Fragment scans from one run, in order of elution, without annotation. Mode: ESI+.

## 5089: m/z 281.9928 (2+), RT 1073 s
62.982 51
199.991 999

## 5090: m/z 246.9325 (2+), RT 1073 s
62.982 18
82.945 28
104.992 16
164.930 999
186.912 82
204.922 17

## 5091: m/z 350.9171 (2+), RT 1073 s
104.992 999
186.912 516
186.995 125
204.922 83
268.915 24

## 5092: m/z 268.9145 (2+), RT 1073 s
104.992 999
186.912 77

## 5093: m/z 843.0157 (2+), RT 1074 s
104.992 466
186.912 21
186.995 999
268.914 236
268.998 623
350.917 231
432.920 17
514.924 12

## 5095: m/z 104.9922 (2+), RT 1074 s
51.739 771
53.142 774
57.923 849
58.076 736
59.597 781
60.911 813
61.739 828
69.243 979
69.254 775
99.689 999
102.243 974

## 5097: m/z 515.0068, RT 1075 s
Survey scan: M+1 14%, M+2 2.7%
104.992 999
186.912 55
186.995 684
268.914 76
268.998 40
350.917 12

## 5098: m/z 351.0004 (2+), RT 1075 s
104.992 999
186.912 471
186.995 124
204.922 79
268.915 20

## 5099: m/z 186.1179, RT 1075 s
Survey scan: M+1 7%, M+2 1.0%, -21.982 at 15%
89.889 9
96.003 11
115.018 10
186.118 999

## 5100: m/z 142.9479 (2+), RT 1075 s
86.745 10
91.622 73
124.938 999
142.948 580

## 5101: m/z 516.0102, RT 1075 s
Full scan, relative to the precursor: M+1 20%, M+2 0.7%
104.992 999
105.996 192
186.912 40
186.995 543
187.999 259
268.914 57
268.998 28
269.918 12
270.001 25

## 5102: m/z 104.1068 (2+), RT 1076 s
58.065 15
60.081 142
104.107 999

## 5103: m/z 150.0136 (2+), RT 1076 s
62.982 706
120.003 999
150.014 682

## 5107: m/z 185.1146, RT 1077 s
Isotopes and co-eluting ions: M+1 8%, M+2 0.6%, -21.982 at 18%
71.219 10
77.630 10
80.351 10
82.077 11
91.621 66
91.624 31
95.700 10
110.180 12
167.233 13
170.093 12
175.371 10
185.115 999

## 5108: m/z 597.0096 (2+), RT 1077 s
104.992 999
186.912 58
186.995 924
268.914 211
268.998 125
350.917 57

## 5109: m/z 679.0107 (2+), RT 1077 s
104.992 609
186.912 33
186.995 999
268.915 214
268.998 289
350.917 86
432.920 11

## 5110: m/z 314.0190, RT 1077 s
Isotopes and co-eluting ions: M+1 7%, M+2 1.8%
62.982 35
120.003 203
150.014 999

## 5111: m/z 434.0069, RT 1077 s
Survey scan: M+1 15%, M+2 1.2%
104.992 999
105.996 246
186.912 35
186.995 157
187.999 103

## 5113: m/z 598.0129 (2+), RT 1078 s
104.992 999
105.996 158
186.912 43
186.995 752
187.999 306
268.915 135
268.998 77
269.918 30
270.001 65
350.917 51
351.921 11

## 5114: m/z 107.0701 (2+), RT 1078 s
60.045 25
62.800 22
63.044 47
63.838 26
79.054 28
89.060 999
90.219 27
91.622 34
94.068 22
97.713 25
102.149 26
102.219 25
107.070 33
110.879 28
123.213 26

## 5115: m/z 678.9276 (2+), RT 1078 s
104.992 604
186.912 31
186.995 999
268.915 190
268.998 304
350.917 82

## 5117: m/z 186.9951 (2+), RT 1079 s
104.992 999
204.922 16

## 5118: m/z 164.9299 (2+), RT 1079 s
62.982 422
91.621 16
91.624 10
164.930 999

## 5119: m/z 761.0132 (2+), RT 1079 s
104.992 587
186.912 19
186.995 999
268.915 183
268.998 400
350.917 111
432.921 11

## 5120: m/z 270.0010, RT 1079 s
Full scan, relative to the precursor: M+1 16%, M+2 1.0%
104.992 999
105.996 486
164.930 14
186.912 18

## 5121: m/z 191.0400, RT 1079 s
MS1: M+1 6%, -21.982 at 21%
62.982 79
120.003 46
150.014 34
173.030 208
191.040 999

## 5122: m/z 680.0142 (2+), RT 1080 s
104.992 705
105.996 95
186.912 26
186.995 999
187.999 319
268.915 147
268.998 250
269.918 25
270.001 141
350.917 63
351.921 17

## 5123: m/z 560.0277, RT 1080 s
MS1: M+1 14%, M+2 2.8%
104.992 29
120.003 32
150.014 999
159.996 11
171.996 19
186.995 19
190.006 19
232.017 40
253.998 29
272.009 20
313.936 10

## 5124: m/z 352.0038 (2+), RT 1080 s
104.992 999
105.996 330
186.912 163
186.995 75
187.999 76
204.923 37
223.012 20

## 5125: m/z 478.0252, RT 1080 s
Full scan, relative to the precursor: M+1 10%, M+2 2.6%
104.992 20
120.003 70
150.014 999
186.912 15
190.006 12
232.016 10
313.936 14

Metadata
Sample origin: Mus musculus
Mass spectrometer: Thermo Exactive Plus Orbitrap
Run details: treatment: medium control (no LPS, complete medium); time: 9 h; genotype: wild type; method: HILIC, positive mode; material: bone marrow-derived macrophages; chromatography: HILIC; XBridge BEH Amide (150 x 2.1mm, 2.5um)
Project: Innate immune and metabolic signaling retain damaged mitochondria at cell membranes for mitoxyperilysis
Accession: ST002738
